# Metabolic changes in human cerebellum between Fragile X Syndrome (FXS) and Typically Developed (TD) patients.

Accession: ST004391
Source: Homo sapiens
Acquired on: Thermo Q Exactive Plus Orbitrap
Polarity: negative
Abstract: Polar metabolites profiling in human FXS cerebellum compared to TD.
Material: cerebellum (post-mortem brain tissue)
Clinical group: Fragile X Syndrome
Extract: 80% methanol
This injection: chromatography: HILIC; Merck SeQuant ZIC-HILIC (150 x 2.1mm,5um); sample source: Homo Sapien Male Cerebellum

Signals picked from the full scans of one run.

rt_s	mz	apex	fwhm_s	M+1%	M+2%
431	220.007	3.6e4	12	-	-
431	234.955	3.4e4	11	-	-
431	217.952	2.4e4	10	-	-
431	144.915	2.3e4	86	-	-
431	172.954	1.9e4	9	-	-
431	172.062	1.9e4	7	-	-
432	242.052	3.5e4	13	-	-
432	205.082	3.2e4	19	-	-
432	107.024	2.7e4	12	-	-
432	242.115	2.3e4	9	-	-
432	237.091	1.8e4	6	-	-
434	91.029	6.3e4	13	-	-
434	188.939	2.8e4	29	-	-
434	97.039	2.6e4	39	-	-
434	171.077	2.5e4	15	-	-
434	170.081	2.0e4	18	-	-
435	166.012	9.2e4	12	-	-
435	335.050	4.3e4	8	6	-
435	189.002	3.5e4	12	-	-
435	194.876	3.2e4	34	-	-
435	116.932	2.6e4	6	-	-
435	220.178	2.5e4	7	-	-
435	228.995	1.9e4	9	-	-
437	131.060	5.0e4	175	-	-
437	278.981	3.4e4	16	-	-
437	116.923	3.0e4	15	-	-
437	74.992	3.0e4	31	-	-
437	213.143	2.1e4	9	-	-
437	166.022	2.0e4	13	-	-
437	280.870	1.8e4	35	-	-
438	182.031	5.1e4	9	-	-
438	230.016	3.0e4	7	-	-
438	155.070	2.3e4	26	-	-
438	127.039	2.0e4	26	-	-
438	74.989	1.9e4	10	-	-
438	264.952	1.8e4	12	-	-
439	267.947	2.5e4	10	-	-
440	83.024	1.7e5	26	-	-
440	145.050	1.5e5	12	-	-
440	92.928	1.5e5	29	-	-
440	91.029	9.5e4	6	-	-
440	102.055	5.8e4	20	-	-
440	131.035	5.8e4	6	-	-
440	204.913	4.0e4	40	-	-
440	136.918	3.8e4	6	-	-
440	240.887	3.6e4	34	-	-
440	124.050	3.2e4	18	-	-
440	111.055	3.1e4	12	-	-
440	216.869	2.9e4	34	-	-
440	184.061	2.2e4	13	-	-
440	192.854	2.1e4	6	-	-
440	126.055	2.1e4	25	-	-
440	201.077	2.0e4	13	-	-
440	138.940	2.0e4	37	-	-
440	164.863	1.9e4	7	-	-
440	197.154	1.9e4	10	-	-
440	245.114	1.9e4	8	-	-
440	124.000	1.9e4	13	-	-
440	156.908	1.7e4	7	-	-
441	143.915	1.4e5	50	-	-
441	200.895	5.9e4	40	-	-
441	162.959	3.8e4	25	-	-
441	168.102	2.8e4	34	-	-
441	213.149	2.7e4	25	-	-
441	130.925	2.0e4	26	-	-
441	162.913	2.0e4	12	-	-
443	191.056	2.9e4	12	-	-
443	230.872	2.1e4	4	-	-
444	87.044	1.3e5	86	-	-
444	116.930	6.9e4	7	-	-
444	207.138	1.8e4	7	-	-
444	197.118	1.7e4	7	-	-
444	217.854	1.7e4	13	-	-
446	245.043	1.9e5	15	6	1
446	132.899	1.3e5	6	-	-
446	115.039	1.1e5	6	-	-
446	180.841	4.9e4	10	-	-
446	110.999	3.4e4	10	-	-
446	133.065	2.4e4	44	-	-
446	202.890	2.4e4	12	-	-
446	244.167	2.2e4	11	-	-
446	664.119	2.0e4	13	23	-
447	178.843	4.9e4	10	-	-
447	80.915	4.3e4	10	-	-
447	252.055	3.7e4	12	-	-
447	134.887	3.5e4	12	-	-
447	97.028	3.3e4	18	-	-
447	99.007	3.0e4	18	-	-
447	94.029	2.4e4	26	-	-
447	142.916	2.0e4	7	-	-
447	83.012	1.8e4	7	-	-
447	304.017	1.7e4	16	-	-
449	78.918	3.2e4	9	-	-
449	107.024	3.2e4	10	-	-
449	192.856	2.6e4	9	-	-
449	213.149	2.5e4	6	-	-
450	101.060	1.4e5	58	-	-
450	136.897	7.0e4	6	-	-
450	215.032	4.7e4	13	-	-
452	164.839	4.8e4	7	-	-
452	270.797	4.4e4	9	26	70
452	180.859	3.9e4	9	-	-
452	174.886	3.2e4	12	-	-
452	174.860	2.5e4	7	-	-
452	236.991	2.2e4	13	-	-
452	100.003	2.0e4	9	-	-
452	176.858	1.9e4	6	-	-
453	165.836	1.9e5	9	-	-
453	163.839	1.8e5	9	-	-
453	155.865	1.7e5	9	-	-
453	197.807	1.1e5	9	-	-
453	138.889	9.5e4	12	-	-
453	226.996	9.2e4	12	11	34
453	148.051	8.5e4	6	-	-
453	174.839	8.5e4	7	-	-
453	246.057	8.2e4	10	11	36
453	94.924	7.8e4	9	-	-
453	343.886	7.6e4	9	24	69
453	195.810	6.9e4	9	-	-
453	172.842	6.7e4	7	-	-
453	116.931	6.2e4	6	-	-
453	200.806	6.1e4	6	-	-
453	162.842	5.6e4	9	-	-
453	92.024	5.5e4	12	-	-
453	126.899	5.4e4	10	-	-
453	167.833	5.1e4	9	-	-
453	199.804	5.0e4	9	-	-
453	315.855	4.9e4	6	9	65
453	144.865	4.7e4	9	-	-
453	189.861	4.3e4	7	-	-
453	198.809	4.1e4	6	-	-
453	95.024	3.9e4	20	-	-
453	154.868	3.5e4	7	-	-
453	146.862	3.5e4	7	-	-
453	108.898	3.1e4	13	-	-
453	253.794	3.0e4	7	-	-
453	191.857	3.0e4	9	-	-
453	255.791	3.0e4	7	-	-
453	157.862	2.8e4	7	-	-
453	125.035	2.6e4	12	-	-
453	255.822	2.6e4	6	-	-
453	144.875	2.5e4	6	-	-
453	239.030	2.4e4	9	-	-
453	156.865	2.4e4	9	-	-
453	123.901	2.4e4	13	-	-
453	177.859	2.3e4	9	-	-
453	257.819	2.2e4	7	-	-
453	150.001	1.9e4	12	-	-
454	145.051	1.9e5	12	-	-
454	91.029	1.1e5	7	-	-
454	131.035	1.0e5	6	-	-
454	157.051	9.2e4	12	-	-
454	134.035	8.9e4	6	-	-
454	120.056	8.6e4	7	-	-
454	163.061	7.3e4	13	-	-
454	130.040	7.0e4	7	-	-
454	121.051	6.3e4	7	-	-
454	150.066	5.6e4	13	-	-
454	189.077	4.9e4	12	-	-
454	187.062	3.8e4	6	-	-
454	234.820	3.5e4	9	-	-
454	173.046	3.4e4	12	-	-
454	169.086	3.2e4	85	-	-
454	121.943	3.1e4	10	-	-
454	224.013	3.0e4	13	-	-
454	148.891	2.7e4	12	-	-
454	116.931	2.6e4	9	-	-
454	225.089	2.6e4	4	-	-
454	169.833	2.4e4	10	-	-
454	230.104	1.9e4	4	-	-
456	119.946	6.9e4	15	-	-
456	203.053	5.2e4	18	-	-
456	247.040	3.8e4	10	-	-
456	179.055	2.7e4	19	-	-
456	209.066	1.9e4	12	-	-
457	190.858	5.7e4	51	-	-
457	244.067	3.5e4	22	-	-
459	161.056	3.2e4	19	-	-
459	116.923	3.0e4	6	-	-
459	164.863	2.8e4	18	-	-
459	101.034	2.3e4	56	-	-
459	151.039	2.3e4	23	-	-
459	186.114	2.1e4	26	-	-
459	83.013	1.9e4	7	-	-
459	137.940	1.8e4	10	-	-
460	92.024	7.1e4	7	-	-
460	134.035	6.8e4	9	-	-
460	122.035	5.7e4	9	-	-
460	121.051	5.1e4	7	-	-
460	186.078	4.6e4	7	-	-
460	97.039	3.9e4	12	-	-
460	136.918	3.6e4	22	-	-
460	118.040	3.5e4	6	-	-
460	214.898	2.6e4	16	-	-
460	256.862	2.1e4	16	-	-
460	200.173	1.8e4	10	-	-
460	244.875	1.7e4	16	-	-
461	280.997	3.0e4	20	9	-
462	156.894	9.1e4	204	-	-
462	290.089	4.7e4	10	10	-
